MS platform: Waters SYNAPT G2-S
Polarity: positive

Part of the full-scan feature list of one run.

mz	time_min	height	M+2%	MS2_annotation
661.4047	8.56	9.3e3	-
711.4332	8.56	8.8e3	-
662.4055	8.56	4.5e3	-
189.1484	8.56	4.4e3	-
281.1838	8.56	4.0e3	-
636.4025	8.64	1.5e5	-
658.4162	8.64	1.2e5	-
541.3431	8.64	1.0e5	-
753.9771	8.64	4.7e4	-
775.4894	8.64	4.2e4	-
524.6551	8.64	4.0e4	-
510.3147	8.64	3.6e4	-
588.0283	8.64	3.1e4	-
666.4065	8.64	2.8e4	-
602.7041	8.64	2.3e4	-
647.4237	8.64	1.9e4	-
601.0510	8.64	1.2e4	-
664.4235	8.64	1.2e4	-
666.0768	8.64	9.5e3	-
145.1224	8.64	6.9e3	-
680.7526	8.64	6.2e3	-
310.2043	8.64	3.8e3	-
303.1962	8.64	3.8e3	-
237.1575	8.64	3.7e3	-
614.3898	8.70	1.5e5	-
709.4489	8.70	9.3e4	-
731.4627	8.70	7.6e4	-
558.6773	8.70	3.9e4	-
611.9115	8.70	3.7e4	-
573.3531	8.70	3.6e4	-
706.9709	8.70	3.1e4	-
644.3902	8.70	2.3e4	-
826.5222	8.70	2.1e4	-
698.4565	8.70	1.9e4	-
559.3457	8.70	1.8e4	-
636.7260	8.70	1.7e4	-
848.5360	8.70	1.6e4	-
651.7372	8.70	1.4e4	-
623.3752	8.70	1.1e4	-
718.4378	8.70	8.6e3	-
574.3553	8.70	8.1e3	-
740.4525	8.70	7.1e3	-
577.3524	8.70	6.9e3	-
203.1639	8.70	5.4e3	-
288.1909	8.70	3.9e3	-
184.0732	8.77	1.3e5	-
592.3762	8.77	1.1e5	-
687.4365	8.77	1.1e5	-
684.9586	8.77	3.9e4	-
544.0024	8.77	3.7e4	-
475.3038	8.77	3.5e4	-
804.5097	8.77	3.3e4	-
240.0990	8.77	2.6e4	-
753.4713	8.77	2.1e4	-
607.7099	8.77	2.0e4	-
622.0502	8.77	2.0e4	-
600.3651	8.77	1.7e4	-
620.3973	8.77	1.2e4	-
622.7185	8.77	1.0e4	-
159.1379	8.77	9.1e3	-
812.4989	8.77	8.5e3	-
605.7234	8.77	7.8e3	-
685.7590	8.77	6.6e3	-
579.3460	8.77	6.5e3	-
643.4103	8.85	1.3e5	-
665.4232	8.85	1.0e5	-
548.3503	8.85	9.0e4	-
760.4830	8.85	5.2e4	-
546.3534	8.85	4.0e4	-
782.4954	8.85	3.9e4	-
640.9318	8.85	3.8e4	-
529.3267	8.85	3.2e4	-
578.0246	8.85	3.0e4	-
592.6997	8.85	2.6e4	-
758.0047	8.85	1.9e4	-
641.3972	8.85	1.7e4	-
749.4922	8.85	1.4e4	-
656.0723	8.85	1.3e4	-
576.3723	8.85	1.3e4	-
768.4682	8.85	1.2e4	-
591.3782	8.85	9.8e3	-
596.3661	8.85	7.5e3	-
671.0821	8.85	7.2e3	-
704.7709	8.85	4.9e3	-
249.1694	8.85	3.7e3	-
496.3382	8.91	3.7e6	-	LPC 16:0, C24H50NO7P [M+H]+
518.3195	8.91	5.4e5	-	C24H50NNaO7P+
621.3967	8.91	8.7e4	-
716.4571	8.91	7.0e4	-
738.4698	8.91	6.5e4	-
104.1069	8.91	3.7e4	-
811.5153	8.91	2.6e4	-
833.5309	8.91	2.2e4	-
705.4652	8.91	1.6e4	-
629.3843	8.91	1.6e4	-
626.7218	8.91	1.3e4	-
725.4428	8.91	1.0e4	-
672.4308	9.00	8.5e4	-
694.4434	9.00	8.1e4	-
599.3843	9.00	7.3e4	-
